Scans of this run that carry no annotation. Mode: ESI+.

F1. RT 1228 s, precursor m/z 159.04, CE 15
62.68 100
92.15 51
105.36 34
107.01 47
115.02 32
115.05 41
118.84 51
140.52 24
147.57 46

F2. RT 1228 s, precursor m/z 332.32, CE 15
81.07 1
91.05 18
92.06 2
138.95 2
156.96 3
172.97 2
190.98 1
219.01 1
240.26 56
241.27 6
259.04 2
332.15 1
332.32 100

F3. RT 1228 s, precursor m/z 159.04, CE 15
92.39 67
159.05 100
159.06 86

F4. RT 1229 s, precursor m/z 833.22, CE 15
51.44 14
72.16 12
108.57 11
147.06 39
186.83 10
221.08 56
222.96 19
224.43 21
235.06 10
235.21 11
266.99 57
281.04 70
282.05 23
283.05 18
308.80 11
313.03 10
326.96 11
341.01 23
343.01 11
355.06 100
356.06 64
357.06 35
401.97 10
416.03 12
429.08 10
440.48 13
496.85 15
500.17 12
541.19 10
571.56 10
574.53 11
580.56 13
628.26 10
736.91 12
833.21 11
833.23 15

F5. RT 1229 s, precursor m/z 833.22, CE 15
63.36 5
73.04 7
147.06 9
154.39 5
188.10 6
189.41 5
207.03 10
221.08 43
221.09 16
222.08 6
222.08 7
243.94 6
266.99 29
281.05 52
282.04 18
283.04 20
326.96 15
327.68 6
327.96 5
328.96 5
342.01 5
343.00 9
355.06 100
356.05 6
356.06 28
357.06 11
357.07 13
358.06 7
415.03 5
429.09 10
430.08 7
431.09 9
498.22 5
503.09 8
736.24 5
833.22 28

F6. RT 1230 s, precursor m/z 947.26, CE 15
53.65 49
108.64 82
109.65 49
131.75 49
135.02 50
156.84 51
164.29 45
171.27 45
223.67 51
231.21 58
231.32 67
306.42 64
407.48 64
409.87 48
447.64 68
451.11 58
452.25 48
489.78 44
525.60 48
535.96 66
578.80 43
601.34 46
628.36 44
651.72 100
729.13 57
772.69 57
780.98 43
793.64 67
798.21 66
801.09 51
830.44 45
832.46 65
839.60 57
861.78 53
915.73 50
931.07 55

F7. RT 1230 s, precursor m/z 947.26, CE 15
230.10 50
232.42 41
310.64 51
384.07 64
430.15 71
431.87 43
493.16 60
493.29 49
495.07 49
504.01 51
547.15 53
550.10 43
572.88 37
605.54 48
619.87 100
623.85 37
630.94 43
637.23 39
646.83 39
655.84 45
657.48 37
685.76 62
723.96 47
735.58 40
760.48 39
763.37 40
767.36 38
769.76 81
774.19 43
833.49 79
840.90 56
850.99 51
899.54 57
910.83 38
928.00 42
947.25 47

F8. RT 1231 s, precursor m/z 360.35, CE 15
72.53 9
77.99 8
78.17 8
80.51 10
88.41 8
91.05 26
95.21 14
96.04 11
100.42 10
107.75 7
114.90 6
123.73 8
132.25 7
134.84 8
136.05 6
138.30 7
140.18 15
153.34 8
167.26 8
182.88 7
185.00 11
205.98 7
238.26 9
249.49 8
257.16 6
267.19 6
268.29 30
268.30 14
269.30 17
276.17 6
280.36 10
288.50 7
296.63 13
331.13 8
331.69 7
360.35 100

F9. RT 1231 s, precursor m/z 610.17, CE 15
73.05 7
91.67 3
147.06 19
149.04 6
221.08 32
222.08 11
223.08 4
266.99 51
267.00 21
267.99 17
268.02 3
268.99 7
270.97 4
275.73 3
281.04 37
282.04 3
282.05 12
283.04 6
285.00 4
301.16 3
326.96 4
326.96 4
339.03 6
355.06 100
355.54 3
356.07 27
357.06 7
357.06 11
358.06 4
400.97 4
400.98 15
401.98 5
402.97 4
415.02 8
492.04 3
610.17 10

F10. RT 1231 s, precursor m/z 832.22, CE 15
73.05 6
74.05 6
89.35 5
147.06 15
207.03 18
208.03 6
221.08 58
222.08 13
223.08 6
266.99 43
281.05 72
281.09 5
282.04 19
282.05 5
283.04 6
295.10 5
324.55 4
324.97 4
326.96 9
341.01 28
354.94 4
355.06 100
356.06 37
357.06 33
400.97 11
400.98 5
415.02 8
415.04 14
417.02 9
429.08 16
445.09 6
503.09 8
557.97 5
784.84 5
832.21 10
832.23 12

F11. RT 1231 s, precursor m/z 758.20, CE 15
73.05 7
147.06 23
148.07 3
207.03 22
208.03 3
221.08 22
222.08 6
266.99 26
267.99 7
281.04 100
282.05 30
283.04 14
299.06 8
324.98 3
325.99 3
326.96 22
341.01 34
342.01 11
343.01 6
343.02 3
355.06 18
356.06 5
357.06 3
370.90 3
415.03 21
416.02 9
417.02 3
429.07 11
429.08 4
430.08 10
431.08 3
503.09 6
503.10 13
504.09 6
505.10 4
758.20 25

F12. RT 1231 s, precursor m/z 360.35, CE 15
58.06 10
65.04 5
81.74 3
91.05 25
91.06 5
115.95 8
135.21 2
168.81 5
202.86 2
229.19 2
240.06 3
244.72 2
268.29 75
268.99 3
269.30 13
269.30 2
269.78 4
270.30 6
286.30 3
343.02 2
360.33 3
360.35 100

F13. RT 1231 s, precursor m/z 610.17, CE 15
73.05 5
147.06 26
149.06 3
200.39 3
207.03 12
221.08 52
222.08 6
222.08 5
223.08 4
248.99 6
265.01 6
266.99 72
268.00 16
281.05 31
282.04 6
282.05 14
326.96 12
345.96 3
349.99 4
355.06 100
356.06 45
357.05 15
357.06 36
358.06 5
384.95 7
400.97 21
400.98 8
401.98 4
402.97 3
402.97 9
403.97 3
415.03 18
416.03 3
417.03 4
532.12 3
610.17 12

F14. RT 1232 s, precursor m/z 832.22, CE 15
73.05 3
147.06 6
207.03 12
208.03 4
221.08 37
222.08 5
226.19 4
266.99 14
281.05 47
282.05 16
282.05 7
326.96 14
341.01 19
342.01 3
343.01 4
355.06 100
356.06 22
357.06 10
400.97 5
401.98 6
415.03 14
416.02 7
416.03 7
417.03 5
435.92 3
484.59 3
503.09 3
504.09 6
704.30 7
739.97 3
749.08 4
750.23 4
797.45 3
832.20 4
832.22 12
832.23 9

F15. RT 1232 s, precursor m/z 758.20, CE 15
73.05 5
147.06 26
149.04 5
207.03 22
221.08 26
223.08 3
266.99 7
281.04 100
282.05 40
283.04 7
283.05 8
284.04 3
324.98 8
326.96 13
327.95 3
341.01 54
342.01 15
343.01 5
344.01 3
355.05 4
355.06 22
356.06 8
415.03 14
416.03 9
429.08 11
430.08 6
431.08 4
432.08 4
503.08 6
503.10 18
504.09 4
504.10 7
505.09 3
758.19 5
758.20 12
758.22 4

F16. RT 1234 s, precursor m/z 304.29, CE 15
63.43 10
92.18 6
138.95 5
141.16 7
161.21 12
176.83 11
193.16 18
199.56 16
200.59 6
205.73 6
212.23 79
213.24 7
213.81 5
226.55 6
241.24 8
252.17 7
252.94 7
257.07 11
277.28 11
281.49 5
286.99 5
304.29 100
304.30 14
304.32 6

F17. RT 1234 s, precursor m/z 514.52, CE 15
53.62 6
72.86 2
78.16 9
88.78 2
102.09 3
130.13 3
131.51 5
138.36 3
163.83 3
167.35 4
240.26 29
272.15 2
316.29 4
338.73 4
344.82 5
385.83 3
391.21 5
422.45 15
422.46 31
423.46 5
423.47 22
423.55 4
424.47 5
434.84 2
443.24 3
446.99 3
480.91 3
484.60 4
485.39 3
495.37 2
499.84 3
507.70 4
514.26 5
514.27 3
514.50 10
514.52 100

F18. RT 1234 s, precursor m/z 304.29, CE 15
91.05 61
92.06 10
138.95 7
156.96 5
169.25 8
194.51 4
194.54 4
202.08 6
203.00 4
212.23 100
213.24 4
213.71 21
223.91 9
269.97 4
276.56 5
304.29 98

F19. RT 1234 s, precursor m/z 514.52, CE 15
91.05 2
99.81 2
226.24 4
240.26 17
241.27 2
242.33 3
277.54 2
278.39 2
287.55 3
302.93 2
316.29 5
325.79 2
332.16 2
422.45 12
422.47 17
422.94 2
423.08 3
423.46 11
423.55 2
424.47 4
424.56 3
461.60 2
474.94 2
490.58 4
514.52 100
514.65 2

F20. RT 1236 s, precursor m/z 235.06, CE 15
50.79 51
53.00 65
53.93 44
54.67 61
55.98 100
57.56 53
63.51 51
64.51 51
65.84 49
68.88 77
70.39 65
78.05 49
84.95 45
87.65 52
93.86 43
94.93 47
101.88 59
102.79 70
105.94 64
109.87 57
109.94 89
110.72 96
110.96 45
117.07 42
117.59 91
121.85 48
130.23 62
132.29 49
137.16 51
139.62 72
142.97 51
167.68 71
193.15 59
201.98 42
201.99 47
224.70 64

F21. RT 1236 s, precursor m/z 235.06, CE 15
51.21 34
55.02 48
58.50 41
65.12 41
89.07 100
134.81 40
137.29 24
146.19 55
197.27 33
199.33 41
201.96 38
216.14 36
220.59 28
231.20 31
231.22 33
235.05 26

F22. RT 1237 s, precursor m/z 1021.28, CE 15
52.22 100
64.87 59
100.22 49
128.59 41
131.25 54
165.20 44
168.06 43
205.49 44
245.69 52
258.15 58
367.34 55
384.47 58
426.47 45
449.51 44
516.64 52
552.85 45
602.04 60
641.12 49
647.98 44
673.12 57
710.16 44
797.54 62
830.44 62
836.54 53
839.78 67
862.79 45
863.23 52
863.84 42
876.10 51
878.23 59
883.53 61
887.58 42
904.98 49
909.12 62
969.19 46
979.47 99

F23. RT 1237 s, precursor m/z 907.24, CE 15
73.05 11
147.06 22
163.41 7
207.03 8
209.03 8
220.13 12
221.08 30
240.87 8
267.00 9
268.00 10
271.63 9
281.05 43
282.04 8
341.00 9
341.01 46
341.02 10
342.01 14
343.01 12
343.01 9
355.06 100
356.06 19
357.07 11
360.83 8
370.96 25
402.06 9
429.08 51
430.08 19
430.08 31
431.08 11
464.67 8
572.28 8
826.67 8
840.95 10
877.22 9
907.23 21
907.25 11

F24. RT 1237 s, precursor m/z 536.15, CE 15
147.06 20
149.04 11
149.04 8
149.06 7
165.06 3
177.05 3
207.03 7
219.50 6
221.08 16
248.98 6
254.66 4
265.01 4
265.02 12
266.01 7
281.04 100
282.04 31
283.04 23
284.05 5
299.05 4
326.96 18
327.96 9
341.00 3
341.02 9
342.01 5
406.77 7
415.03 15
415.04 6
416.02 4
417.02 5
419.70 3
439.65 4
471.91 3
504.10 7
506.29 3
519.13 4
536.15 4

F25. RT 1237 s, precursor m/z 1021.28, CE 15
89.06 33
104.09 40
148.98 29
245.98 41
251.17 79
287.01 34
332.75 45
336.00 33
337.25 40
348.59 55
387.33 60
403.44 83
458.57 33
461.14 41
519.75 34
529.47 55
570.71 48
575.07 50
592.58 33
624.95 100
630.10 38
646.38 33
652.63 66
698.68 98
744.98 38
781.54 31
837.21 43
899.07 64
900.57 31
909.95 59
937.43 34
946.73 29
963.56 55
979.28 53
1019.39 36
1021.27 33

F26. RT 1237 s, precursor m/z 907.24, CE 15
73.05 15
147.07 37
207.03 19
221.08 65
222.08 10
266.99 50
268.99 19
281.04 30
281.05 61
282.05 64
283.04 10
324.98 25
327.98 12
341.01 100
342.01 44
342.02 14
343.01 22
351.88 15
355.06 57
356.06 65
357.06 30
362.49 12
400.98 21
401.97 13
413.98 16
415.03 18
416.03 13
429.07 50
430.08 56
431.07 31
489.05 13
512.24 9
606.55 16
621.73 18
852.43 13
907.23 64

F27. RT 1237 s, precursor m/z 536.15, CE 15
73.05 4
114.89 3
115.04 3
147.06 47
148.06 8
148.07 6
149.04 5
182.14 3
207.03 21
221.08 5
221.08 14
223.05 4
237.08 4
250.98 4
265.01 16
265.02 6
266.02 7
267.00 9
281.05 100
282.05 27
283.04 21
283.05 6
284.04 6
306.53 5
326.96 27
326.98 4
328.96 3
329.12 3
341.01 8
341.01 4
400.97 4
415.03 17
417.02 10
504.09 6
528.59 9
536.47 3

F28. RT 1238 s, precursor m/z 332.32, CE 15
50.62 2
58.51 3
59.07 2
60.01 3
61.66 2
71.18 3
84.19 3
91.05 29
92.06 2
107.42 3
113.58 6
122.95 3
131.84 3
138.95 5
158.92 2
159.04 2
165.05 3
174.52 3
181.75 2
182.99 2
189.00 2
189.19 3
190.44 3
212.24 4
215.29 3
216.01 2
233.37 3
237.34 3
240.26 67
241.27 13
255.71 2
261.05 2
275.53 2
317.08 2
326.04 2
332.32 100

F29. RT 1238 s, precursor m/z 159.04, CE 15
52.45 57
62.31 100
67.05 36
72.09 43
80.94 40
101.00 52
103.04 93
111.45 36
115.02 62
117.18 36
144.05 36
149.46 62
159.04 52

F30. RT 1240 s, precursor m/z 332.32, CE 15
78.98 2
79.15 3
88.07 2
91.05 29
91.24 1
105.00 1
115.01 2
136.97 1
138.95 4
156.96 3
172.97 1
185.01 1
219.01 1
240.26 58
241.27 14
242.27 3
261.04 1
261.06 6
284.52 2
304.00 2
314.94 1
332.32 100

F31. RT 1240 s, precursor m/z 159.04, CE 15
76.72 47
78.98 56
107.18 40
113.01 60
131.01 100
159.05 43

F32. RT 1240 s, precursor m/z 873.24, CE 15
75.71 27
96.48 30
105.21 28
141.04 25
145.01 28
157.80 25
163.92 24
177.42 30
184.91 32
214.18 32
257.72 28
293.19 28
322.28 26
352.04 26
363.05 34
419.54 28
424.92 24
461.15 24
462.24 28
526.99 26
532.55 29
553.04 46
566.46 100
579.56 32
585.23 28
622.55 24
629.26 33
659.40 28
697.16 37
700.08 31
729.27 25
763.96 32
813.23 26
820.26 40
831.73 26
856.70 32

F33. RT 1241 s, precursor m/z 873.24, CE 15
65.95 40
177.04 41
243.62 54
286.04 57
312.54 66
326.25 66
338.05 91
341.04 98
342.04 90
364.55 40
366.54 100
391.04 45
419.02 56
419.54 99
445.05 82
446.05 83
447.03 39
471.55 77
489.97 46
501.04 65
519.15 80
524.70 72
548.52 50
552.53 41
557.17 45
567.84 65
605.24 59
608.02 43
639.02 43
650.63 40
659.76 43
751.04 39
780.19 39
782.63 67
817.22 43
873.24 56

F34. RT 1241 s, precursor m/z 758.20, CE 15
54.39 4
73.05 5
125.93 4
147.06 19
207.03 18
221.08 32
222.08 5
266.99 7
281.05 100
282.04 31
283.04 10
326.96 8
327.96 10
341.01 28
342.01 19
343.00 5
343.01 7
355.06 11
356.07 4
357.06 4
359.33 6
360.49 5
415.03 10
416.03 5
429.07 9
429.08 15
430.08 7
465.10 5
491.45 6
503.10 8
505.09 6
581.10 4
655.00 5
694.50 4
758.19 8
758.21 20

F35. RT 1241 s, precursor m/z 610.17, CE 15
73.04 7
147.06 16
153.08 3
200.08 3
207.03 4
208.03 3
221.08 19
222.08 5
223.08 3
250.96 3
265.01 3
266.99 54
267.99 11
268.99 4
281.04 27
282.05 11
283.04 3
283.05 4
326.96 6
327.96 7
341.02 3
345.98 5
355.06 100
356.06 20
357.06 11
358.06 2
384.94 6
400.97 13
400.98 6
401.97 7
403.98 3
415.03 5
456.08 4
520.72 2
579.25 3
610.17 13

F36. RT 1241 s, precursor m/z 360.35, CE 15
64.82 2
91.05 13
91.30 1
119.09 3
123.09 2
128.87 3
134.76 2
137.10 4
163.95 2
166.95 2
182.92 3
205.29 2
210.03 2
212.90 5
243.63 2
250.29 3
250.53 2
268.29 35
268.77 1
268.84 2
269.30 15
270.31 2
270.86 2
278.54 4
281.27 3
285.02 2
295.46 5
300.35 3
307.77 3
317.21 1
321.32 3
333.98 2
340.80 2
353.49 2
356.82 4
360.35 100

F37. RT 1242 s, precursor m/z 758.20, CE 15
73.05 9
147.06 29
148.06 6
149.04 5
207.03 19
208.03 8
221.08 28
223.07 7
265.01 8
266.99 15
281.04 100
282.04 49
282.05 7
283.04 23
299.06 5
319.71 5
324.98 9
326.96 21
328.95 6
341.01 48
342.01 12
343.01 11
355.06 38
356.06 10
401.97 4
415.03 20
417.03 4
429.08 18
430.07 6
430.08 7
503.10 14
504.10 15
505.09 4
638.46 11
758.20 28
758.21 7

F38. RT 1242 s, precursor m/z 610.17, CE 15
73.05 4
147.06 24
148.07 3
149.06 4
207.03 4
221.08 21
222.08 7
223.08 8
239.09 4
250.96 3
265.01 7
266.99 59
267.99 10
268.00 10
268.99 5
281.04 37
282.04 9
282.05 5
283.04 9
285.00 6
300.06 3
326.96 9
339.03 3
355.06 100
356.06 38
357.06 11
384.94 3
400.97 8
400.98 16
401.98 5
415.03 5
416.02 4
489.04 3
491.04 3
610.17 19
610.19 6

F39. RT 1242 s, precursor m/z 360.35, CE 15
57.31 2
78.21 3
91.05 29
92.06 2
92.12 3
126.10 2
150.10 2
190.78 2
192.13 2
210.04 3
217.03 3
265.44 2
268.29 38
268.30 6
269.30 6
269.30 3
279.13 2
286.30 1
294.91 3
296.07 3
297.42 5
312.90 2
315.71 2
325.98 2
326.96 3
360.35 100
360.37 2
360.40 3
360.56 1

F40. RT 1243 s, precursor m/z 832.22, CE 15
73.05 17
83.37 8
89.36 8
93.18 8
147.06 20
151.05 10
202.61 7
207.03 17
221.08 53
222.08 14
266.99 39
281.04 66
282.04 21
283.04 19
326.96 17
341.01 18
341.01 19
355.06 100
356.06 28
357.05 14
357.06 22
361.91 8
365.60 8
400.98 8
415.02 15
415.03 9
429.07 10
429.62 8
446.56 8
460.94 9
477.51 10
566.17 9
607.33 9
619.89 9
832.22 11
832.24 14

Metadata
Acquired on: Waters SYNAPT G2-S
